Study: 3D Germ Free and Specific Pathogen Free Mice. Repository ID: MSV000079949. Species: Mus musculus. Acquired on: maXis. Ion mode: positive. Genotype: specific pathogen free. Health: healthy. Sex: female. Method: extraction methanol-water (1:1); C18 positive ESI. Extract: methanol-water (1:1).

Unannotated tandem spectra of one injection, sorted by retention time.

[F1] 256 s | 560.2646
ABUNDANT (50-100%):
560.2655
LESS ABUNDANT (10-50%):
126.0426 159.0899 209.1340 242.0096 260.1912 296.8733 306.1059 325.7842 343.9634 389.8811 403.6879 409.6688 434.0531 447.8611 458.4525 462.2698 469.4477 524.2311 536.2244 557.2333 558.2357

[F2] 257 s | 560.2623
ABUNDANT (50-100%):
560.2612
LESS ABUNDANT (10-50%):
156.0508 244.1606 245.0880 505.1077 523.9138 539.2554
LOW ABUNDANCE (0-10%):
129.1006 169.9994 187.1520 209.0881 239.1116 253.1407 256.8865 295.2351 321.0548 323.8927 387.0800 390.6785 472.7659 536.2339 542.2394

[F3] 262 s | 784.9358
ABUNDANT (50-100%):
480.2775 538.2810
LESS ABUNDANT (10-50%):
128.0187 337.2476 459.9948 462.2718 472.2775 479.3191 480.3388 481.2760 482.2749 483.2702 498.2871 500.2775 516.3016 520.2743 521.2933 536.2657 538.3601 539.2813 540.2823
LOW ABUNDANCE (0-10%):
252.0949

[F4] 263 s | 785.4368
ABUNDANT (50-100%):
480.2780 538.2794
LESS ABUNDANT (10-50%):
462.2699 481.2830 482.2790 484.2483 496.2651 498.2933 499.2881 516.2916 516.3434 517.3072 520.2703 533.3285 539.2860 540.2824
LOW ABUNDANCE (0-10%):
230.1177 268.1129 462.2143 464.3022 516.8171 518.3188

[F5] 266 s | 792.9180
ABUNDANT (50-100%):
462.2657 480.2772
LESS ABUNDANT (10-50%):
319.2406 337.2574 387.2752 415.3290 463.2690 480.3421 481.2783 482.2732 496.2859 498.2880 516.3033 536.2652 538.2839 539.2908
LOW ABUNDANCE (0-10%):
91.9756 277.0425 499.2851 531.3194 536.3992 540.2845

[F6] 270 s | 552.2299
ABUNDANT (50-100%):
552.2287
LESS ABUNDANT (10-50%):
84.0793 89.0708 148.0024 181.1049 215.1826 233.1645 401.0726 411.2521 412.2572 440.9598 473.9469 502.0302 516.4020 518.2477 534.2148
LOW ABUNDANCE (0-10%):
241.0707 254.1793 300.1501 393.2763 533.8801 537.4456

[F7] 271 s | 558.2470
ABUNDANT (50-100%):
558.2468
LESS ABUNDANT (10-50%):
150.0141 183.1221 317.2305 318.2297 401.6540 405.1635 452.9536 464.4526 542.1981 552.2250 555.2358 556.2306
LOW ABUNDANCE (0-10%):
133.0882 172.0324 201.1653 243.1214 307.9070 387.9020 394.2743 481.2669 522.2320

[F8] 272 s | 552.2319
ABUNDANT (50-100%):
552.2286
LESS ABUNDANT (10-50%):
120.0978 128.1088 148.0013 153.0876 183.1140 184.1052 219.9794 337.7358 393.2406 411.2476 427.2223 451.4908 482.9470 491.9222 514.1834 520.4979 536.2413 539.3271 544.1946 544.2270 550.6594

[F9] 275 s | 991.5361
ABUNDANT (50-100%):
496.2713
LESS ABUNDANT (10-50%):
464.3110 478.2621 479.2583 497.2764 498.2779
LOW ABUNDANCE (0-10%):
271.1715 281.7043 314.1751 353.2438 464.2812 480.2619 481.2797 486.2202 496.3627 499.2813 499.3744 518.2554 579.1752 849.8460 922.3104 923.8022

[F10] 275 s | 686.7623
ABUNDANT (50-100%):
430.1256
LESS ABUNDANT (10-50%):
135.0098 185.0975 189.1589 208.0603 360.1763 369.0429 371.2631 390.2779 429.1408 430.3506 431.1290 457.3001 460.2523 463.0739 496.2816 497.2696 538.2843 552.2288 553.2206 615.1862 654.0659

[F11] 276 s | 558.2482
ABUNDANT (50-100%):
558.2471
LESS ABUNDANT (10-50%):
540.2328
LOW ABUNDANCE (0-10%):
94.0402 187.1465 198.0617 213.1169 386.9233 398.2029 427.3165 431.0433 464.1051 479.2667 502.6978 516.2025 522.2222 524.2456 527.1763 530.9484 539.2667 540.3104 541.2119 555.2397

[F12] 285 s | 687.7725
ABUNDANT (50-100%):
462.2707
LESS ABUNDANT (10-50%):
126.0425 159.1248 337.2496 338.2542 368.1874 408.1374 411.8198 414.3489 430.1224 431.1297 462.0899 463.2701 464.2560 480.2793 480.3636 481.2763 500.2046 516.3060 604.1613 682.7562
LOW ABUNDANCE (0-10%):
254.2073

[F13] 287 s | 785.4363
ABUNDANT (50-100%):
538.2822
LESS ABUNDANT (10-50%):
338.2567 462.2693 463.2714 480.2773 481.2796 498.2855 499.2899 516.2992 517.2935 520.2686 539.2869 540.2829
LOW ABUNDANCE (0-10%):
337.2486 351.6595 399.6560 413.2776 464.2652 484.2974 501.2859 502.2546 539.6914

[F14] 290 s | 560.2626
ABUNDANT (50-100%):
560.2592
LESS ABUNDANT (10-50%):
148.0024 554.2336 557.2485
LOW ABUNDANCE (0-10%):
81.0681 84.9582 127.0041 134.0736 145.0931 172.0947 197.0754 208.0029 212.1256 260.2265 320.2289 337.2462 396.0164 481.2870 485.0502 486.2637 504.2233 555.2492

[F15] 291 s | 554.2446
ABUNDANT (50-100%):
554.2461
LESS ABUNDANT (10-50%):
113.0334 150.0018 166.0596 170.9259 179.0134 185.1477 201.0185 210.0722 239.1791 269.2240 337.2609 353.1335 380.9252 404.9750 449.3221 463.1550 484.2404 501.2509 518.2280 536.2427 552.2302

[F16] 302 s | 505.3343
ABUNDANT (50-100%):
505.3348
LESS ABUNDANT (10-50%):
99.9859 123.0547 136.0142 136.0791 149.1317 175.1438 178.9685 186.1338 230.0758 244.1329 251.1303 265.0236 268.0872 301.1222 302.9463 308.0536 344.6537 353.2910 358.1235 385.0884 501.1444

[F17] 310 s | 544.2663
ABUNDANT (50-100%):
544.2684
LESS ABUNDANT (10-50%):
180.0630 184.0725 202.1165 215.1766 331.1234 375.2937 430.7384 466.2534 503.2376 518.7126 537.2288 542.2474
LOW ABUNDANCE (0-10%):
77.0423 140.0696 167.0139 227.8647 286.1121 393.1815 490.3095 504.1879 527.3182

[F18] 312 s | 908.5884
ABUNDANT (50-100%):
464.2812
LESS ABUNDANT (10-50%):
134.1059 138.0175 388.2072 465.2903 466.2806 480.2815 482.2864 483.3026
LOW ABUNDANCE (0-10%):
129.1074 159.1025 208.0575 252.2528 256.0779 406.1122 467.2775 512.7583 577.2728 612.1775 728.1145 732.4173 796.7851

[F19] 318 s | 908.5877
ABUNDANT (50-100%):
464.2823
LESS ABUNDANT (10-50%):
431.2734 465.2902 466.2870 482.2962 483.2926 497.3194 500.3037 501.3527 502.2967 575.6591 702.4315 730.4114 841.4173
LOW ABUNDANCE (0-10%):
215.1794 344.9300 389.2808 401.9563 463.7925 644.1597 651.7446 771.0773

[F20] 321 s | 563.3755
ABUNDANT (50-100%):
563.3738
LESS ABUNDANT (10-50%):
147.1187 215.1475 286.9904 375.0858 390.2505 420.0421 433.2339 538.3029 561.2803
LOW ABUNDANCE (0-10%):
148.0001 159.0750 213.1694 220.1239 253.2041 254.8198 311.0367 319.1558 346.8602 389.2145 437.0239 492.4424

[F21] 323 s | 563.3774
ABUNDANT (50-100%):
563.3755
LESS ABUNDANT (10-50%):
104.1041 110.0711 123.1141 136.0095 225.1066 256.9662 273.1819 362.1647 372.9138 389.0537 414.9634 444.2509 445.9872 449.0233
LOW ABUNDANCE (0-10%):
135.9724 235.0623 266.1540 290.8388 385.0491 394.3136 413.9006

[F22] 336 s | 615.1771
ABUNDANT (50-100%):
615.1799
LESS ABUNDANT (10-50%):
104.1061 135.1138 163.0837 167.0345 181.0967 186.0767 204.0910 207.1038 213.1490 217.1083 327.1492 356.2720 434.0617 460.9845 465.2667 479.0234 481.0224 495.3269 524.1823 571.1613 575.0210

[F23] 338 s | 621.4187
ABUNDANT (50-100%):
621.4172
LESS ABUNDANT (10-50%):
328.0273 440.8847 508.7781
LOW ABUNDANCE (0-10%):
105.0596 129.1030 155.0344 165.1286 217.1290 263.2176 313.0101 329.0073 354.8618 356.4025 391.9804 406.8337 481.0619 490.5475 513.1907 538.1324 560.9852 583.3065

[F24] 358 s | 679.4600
ABUNDANT (50-100%):
679.4590
LESS ABUNDANT (10-50%):
86.0962 99.9858 119.1022 129.1029 160.9609 200.0363 211.0300 293.2269 301.0047 329.1118 353.1375 374.8818 410.3132 499.2816 552.2793
LOW ABUNDANCE (0-10%):
266.0859 374.9626 465.9741 492.2615 495.3359 616.2271

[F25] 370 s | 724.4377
ABUNDANT (50-100%):
437.1913 438.1983
LESS ABUNDANT (10-50%):
167.0404 245.1461 339.2860 407.7759 439.2036 440.2040
LOW ABUNDANCE (0-10%):
121.0953 123.1184 139.1078 236.9340 287.0675 392.8619 402.4586 437.2811 438.2876 440.8298 445.1643 471.3058 588.5505 670.1418

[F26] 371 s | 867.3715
ABUNDANT (50-100%):
453.1678
LESS ABUNDANT (10-50%):
454.1710 455.1654
LOW ABUNDANCE (0-10%):
456.1731

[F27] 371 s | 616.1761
ABUNDANT (50-100%):
616.1772
LESS ABUNDANT (10-50%):
557.1638 558.1665
LOW ABUNDANCE (0-10%):
104.1102 167.0525 261.0515 317.0392 322.2064 331.1379 414.0219 437.1946 438.1989 470.1504 496.1636 530.5643 553.1345 555.1783 558.0919 565.6828 584.5601 601.1516 614.1868

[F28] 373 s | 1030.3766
ABUNDANT (50-100%):
616.1787
LESS ABUNDANT (10-50%):
615.1700 617.1763 618.1729
LOW ABUNDANCE (0-10%):
107.9645 120.0848 175.8415 314.0730 437.1808 489.1834 491.2828 497.0317 569.0919 569.4382 590.8053 657.1814 707.0707 731.0139 796.2465 807.1938 843.0103 904.2169

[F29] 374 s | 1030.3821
ABUNDANT (50-100%):
616.1774
LESS ABUNDANT (10-50%):
614.1752 617.1796
LOW ABUNDANCE (0-10%):
184.0564 355.1908 437.1936 497.2083 599.9815 613.4954 615.1754 615.8906 615.9879 616.2679 616.3325 618.1785 620.1900 622.4283 634.1864 635.1752 690.1483 722.9305 798.6255

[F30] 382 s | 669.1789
ABUNDANT (50-100%):
616.1759 617.1808
LESS ABUNDANT (10-50%):
519.1545 614.1755 615.2057 616.4833 617.2733 618.1796 641.6650 654.1678 655.2461 663.6125 666.2113
LOW ABUNDANCE (0-10%):
302.2301 479.9547 498.1356 557.1639 605.6435 609.0433 615.4818 619.2553 639.2755

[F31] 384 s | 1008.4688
ABUNDANT (50-100%):
616.1772
LESS ABUNDANT (10-50%):
184.9340 293.6965 378.9297 494.3367 614.1874 617.1828 617.5546 618.1635 660.1602 665.0776 691.1448
LOW ABUNDANCE (0-10%):
350.9888 561.7225 573.1008 615.2892 656.1664 657.1758 672.1915 728.0978 966.3497 988.9986

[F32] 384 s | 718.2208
ABUNDANT (50-100%):
616.1776 617.1760
LESS ABUNDANT (10-50%):
184.0700 196.8662 218.9221 274.0892 483.2263 497.1864 518.2460 614.1841 618.1873 672.1334 687.1106 688.1125 689.1082 692.1172
LOW ABUNDANCE (0-10%):
257.1572 559.1531 600.7855 654.1200 660.5280 661.3713

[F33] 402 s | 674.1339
ABUNDANT (50-100%):
616.1770
LESS ABUNDANT (10-50%):
184.0712 415.0414 459.2559 521.1409 522.1389 579.1524 614.1799 615.1807 617.1836 618.1832 632.1781 634.1839 656.1759
LOW ABUNDANCE (0-10%):
125.0559 381.2045 507.2714 617.2903 619.1758 638.1736 657.1785 659.1901

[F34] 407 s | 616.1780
ABUNDANT (50-100%):
616.1772
LESS ABUNDANT (10-50%):
557.1627 558.1660
LOW ABUNDANCE (0-10%):
460.2556 498.1485 518.3195 540.8471 555.1670 556.1647 557.2289 557.3040 572.1500 598.1644 599.1796 614.0971 614.1816

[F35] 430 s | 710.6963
ABUNDANT (50-100%):
274.0909
LESS ABUNDANT (10-50%):
104.0453 133.0880 144.0801 157.0805 167.0319 197.0453 204.0879 208.0632 215.0570 256.0874 264.2665 275.0930 292.1055 293.1621 349.2446 386.0442 387.0017 427.6948 545.4565 548.5292 660.6407

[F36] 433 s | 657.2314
ABUNDANT (50-100%):
616.1752 617.1761
LESS ABUNDANT (10-50%):
93.0733 138.0574 171.0172 184.0726 186.0748 242.2811 274.1072 333.1054 373.1561 405.2438 433.0937 557.1621 558.1549 600.3093 614.1754 615.1898 616.2689 618.1848
LOW ABUNDANCE (0-10%):
359.1944 365.1732

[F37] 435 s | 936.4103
ABUNDANT (50-100%):
616.1730 617.1799
LESS ABUNDANT (10-50%):
169.0677 204.0882 221.1190 281.1308 282.1683 292.0987 366.1396 459.2195 521.2104 569.3388 612.3203 614.1798 616.3400 616.4592 617.3507 618.1765 619.7361 634.1698 703.2545 793.9375

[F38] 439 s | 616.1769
ABUNDANT (50-100%):
557.1619 616.1782
LESS ABUNDANT (10-50%):
184.0741 558.1663 614.1782
LOW ABUNDANCE (0-10%):
138.0526 167.0346 197.0422 240.1303 275.0811 275.9720 335.2128 409.2028 425.9622 478.5497 498.1543 510.8922 534.8129 545.1389 555.1683 556.1713 559.1658

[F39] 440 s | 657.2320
ABUNDANT (50-100%):
616.1751
LESS ABUNDANT (10-50%):
184.0691 557.1704 617.1779 617.3234
LOW ABUNDANCE (0-10%):
204.0912 215.0543 247.2393 254.8326 274.0863 293.2372 443.8742 517.1766 596.2976 614.1762 615.8228 616.4346 616.5136 618.1857 619.1917 634.1899 655.2418

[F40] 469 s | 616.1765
ABUNDANT (50-100%):
616.1768
LESS ABUNDANT (10-50%):
126.0591 144.0654 274.0891 557.1625 558.1648
LOW ABUNDANCE (0-10%):
90.0697 125.0183 128.0571 133.0904 140.0724 176.0709 186.1012 196.0556 222.1370 253.2262 256.0843 265.2759 292.3051 437.2317 555.1724 614.1779

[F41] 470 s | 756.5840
ABUNDANT (50-100%):
184.0724
LESS ABUNDANT (10-50%):
97.0970 156.9535 163.1430 363.2885 364.2878 365.3368 367.3177 390.2771 392.2926 615.5753
LOW ABUNDANCE (0-10%):
60.9619 182.1255 242.2882 305.2850 339.2903 365.2950 368.3233 385.6891 572.4116 616.5681 753.3958

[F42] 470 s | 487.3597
ABUNDANT (50-100%):
487.3580
LESS ABUNDANT (10-50%):
95.0919 119.0849 340.2430 441.1392 447.3442
LOW ABUNDANCE (0-10%):
68.0855 176.0551 189.8896 251.0766 280.9708 304.0923 321.2046 341.1823 371.2459 419.1910 429.0939 445.2780 467.4175

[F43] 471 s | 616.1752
ABUNDANT (50-100%):
616.1722
LESS ABUNDANT (10-50%):
175.1672 197.0391 204.0807 230.2684 367.1624 557.1592 558.1520 614.1808
LOW ABUNDANCE (0-10%):
133.0925 156.9832 168.0665 184.0757 186.0711 187.0894 196.0624 209.1138 264.2686 274.0820 335.2596 555.1539 597.3165

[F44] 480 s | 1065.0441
ABUNDANT (50-100%):
274.0933 292.1012
LESS ABUNDANT (10-50%):
117.0912 193.0695 204.0854 276.8744 290.9713 293.1056 454.1538 456.1579 548.5394 548.5539 566.5381 583.1763 583.2590 605.6542 616.1931 655.6187 657.2325 658.2388 711.5897 812.5576

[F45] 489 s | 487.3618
ABUNDANT (50-100%):
487.3592
LESS ABUNDANT (10-50%):
184.0727 225.0914 434.2934
LOW ABUNDANCE (0-10%):
177.1221 204.0568 226.9533 282.1313 341.1672 347.1894 420.1761 425.8057 469.3099

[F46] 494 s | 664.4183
ABUNDANT (50-100%):
184.0738
LESS ABUNDANT (10-50%):
185.0759 664.4097
LOW ABUNDANCE (0-10%):
98.9826 118.1021 125.0005 235.1233 326.1470 331.2176 355.2738 357.1234 360.2142 384.1253 433.2919 439.1833 567.1543 595.2348 631.3745 646.9838 661.1880 661.4641 662.3693

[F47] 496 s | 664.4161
ABUNDANT (50-100%):
184.0739
LESS ABUNDANT (10-50%):
105.0575 107.9665 163.0330 176.0419 183.0064 186.0767 253.1028 255.0133 257.7762 311.1908 341.3070 349.3004 354.3376 398.1596 430.7961 433.7263 437.1031 440.2419 482.3880 559.2570 662.4815

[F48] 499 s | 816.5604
ABUNDANT (50-100%):
184.0737
LESS ABUNDANT (10-50%):
629.5491 630.5552
LOW ABUNDANCE (0-10%):
163.0228 177.1698 185.0774 186.0840 208.9961 221.1868 265.2466 325.9386 345.2773 355.3073 365.2961 376.2740 438.9622 496.3316 545.3264 598.6973 631.5598 796.5674 814.6293

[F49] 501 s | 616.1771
ABUNDANT (50-100%):
616.1756
LESS ABUNDANT (10-50%):
58.0623 126.0562 184.0622 196.8609 197.0637 199.1322 239.0504 253.2738 264.2720 274.0812 287.1455 504.1036 525.2074 557.1696 557.2239 558.1688 614.1934
LOW ABUNDANCE (0-10%):
533.1916 552.0415 558.5291 559.2247

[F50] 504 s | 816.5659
ABUNDANT (50-100%):
184.0744
LESS ABUNDANT (10-50%):
186.0750 341.3079 629.5496 630.5547 631.5631
LOW ABUNDANCE (0-10%):
109.0974 126.0987 153.8389 159.1102 165.8704 185.0798 209.9977 217.9207 222.8844 377.2985 545.8520 631.4350 632.5544 797.4932 814.5570 814.6245

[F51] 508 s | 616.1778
ABUNDANT (50-100%):
616.1751
LESS ABUNDANT (10-50%):
109.0079 175.0200 186.0739 198.0478 223.2671 232.9731 233.0854 252.2748 264.2706 265.2660 274.0923 292.0977 298.2415 348.2571 367.1397 419.2437 431.2995 486.1586 555.1672 557.1670 612.9211

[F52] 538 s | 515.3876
ABUNDANT (50-100%):
515.3915
LESS ABUNDANT (10-50%):
84.0427 87.0430 135.0120 139.0773 143.0174 244.9344 284.2721 357.7919 427.3410 441.1930 495.4238
LOW ABUNDANCE (0-10%):
133.0283 181.0243 256.2654 257.2687 339.2825 455.1979 456.9554 473.2194 477.1844 512.4921

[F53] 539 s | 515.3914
ABUNDANT (50-100%):
515.3903
LESS ABUNDANT (10-50%):
144.0200 211.8188 338.2618
LOW ABUNDANCE (0-10%):
109.1013 123.0454 124.9981 145.0093 167.9039 184.0754 191.1928 192.0293 211.0673 245.1772 256.2559 276.0938 283.2810 319.2443 341.2811 390.4779 460.1950 476.5681

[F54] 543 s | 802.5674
ABUNDANT (50-100%):
184.0737
LESS ABUNDANT (10-50%):
185.0781 617.5518 628.5210 759.5317 802.5760
LOW ABUNDANCE (0-10%):
120.9694 158.1363 177.1118 328.2795 365.2686 367.3154 385.2695 386.2907 418.3899 424.9987 427.2596 504.3236 658.4871 661.5594 761.5531 791.5255

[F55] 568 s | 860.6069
ABUNDANT (50-100%):
184.0724 207.9986
LESS ABUNDANT (10-50%):
81.0682 109.9669 177.1567 184.0244 185.0790 265.2694 655.5603 656.6416 677.5428 678.5438 679.5027 679.5682 801.5466 802.5388 840.5686 841.5804 842.5806 857.5013 858.5920 860.6080

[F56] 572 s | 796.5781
ABUNDANT (50-100%):
184.0733
LESS ABUNDANT (10-50%):
86.0980 146.9825 152.0269 164.0084 341.3048 607.5566 613.5060 613.5420 631.5950 632.5769 651.5233 655.5670 657.5759 737.5131 752.5472 753.5154 778.5408 793.5009 794.5195 794.5610 796.5731

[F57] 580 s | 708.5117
ABUNDANT (50-100%):
551.3269 607.3892 663.4550
LESS ABUNDANT (10-50%):
495.2668 552.3279 553.3259 608.3947 609.3982 664.4611 665.4684
LOW ABUNDANCE (0-10%):
117.0890 123.0459 136.1302 314.2894 468.7813 496.2760 513.0110 551.2107 551.4053 608.5027 662.8867 666.4382

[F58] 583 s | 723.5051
ABUNDANT (50-100%):
685.4352
LESS ABUNDANT (10-50%):
184.0737 686.4383
LOW ABUNDANCE (0-10%):
607.3904 608.3969

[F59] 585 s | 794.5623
ABUNDANT (50-100%):
184.0736 606.5521
LESS ABUNDANT (10-50%):
120.9668 149.1315 185.0785 186.0781 195.0017 340.2976 352.2760 551.3238 605.5504 607.5620 608.5505 652.5282 653.5395 656.6358 752.5219 790.6221 791.5343 794.5684
LOW ABUNDANCE (0-10%):
267.2691 655.5598

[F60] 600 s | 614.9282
ABUNDANT (50-100%):
80.0565 116.0737 157.1179 157.1353 175.1489 206.1408 217.1727 235.1524 261.1606 273.1990 302.2129 383.3929 411.2638 414.7704 486.2814 487.3560 503.3267 543.2905 555.4275 611.8920 612.3789 613.3188

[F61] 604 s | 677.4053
ABUNDANT (50-100%):
551.3278 607.3947 677.4060
LESS ABUNDANT (10-50%):
201.8623 234.1732 311.2610 313.2000 421.2202 425.8553 435.3632 439.2146 447.2979 469.9910 495.2630 495.3315 549.9087 551.3848 552.3281 608.3952 632.3987 663.4615 664.4524

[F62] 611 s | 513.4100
ABUNDANT (50-100%):
513.4134
LESS ABUNDANT (10-50%):
106.0827 208.2092 255.2258 274.8169 283.2599 307.0872 307.7914 382.0779 469.3059 499.4138
LOW ABUNDANCE (0-10%):
134.0896 158.8692 171.0453 175.1855 195.2101 247.0357 257.2751 319.7913 333.1191 403.3922 457.3506

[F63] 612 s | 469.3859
ABUNDANT (50-100%):
469.3859
LESS ABUNDANT (10-50%):
95.0829 107.0842 122.1059 189.1670 195.1019 206.0865 206.1066 254.7371 294.9891 295.1496 423.1804 425.2763 429.2624 430.9980 433.3783 435.3918 467.4209
LOW ABUNDANCE (0-10%):
135.1137 254.2436 289.2102 317.3257
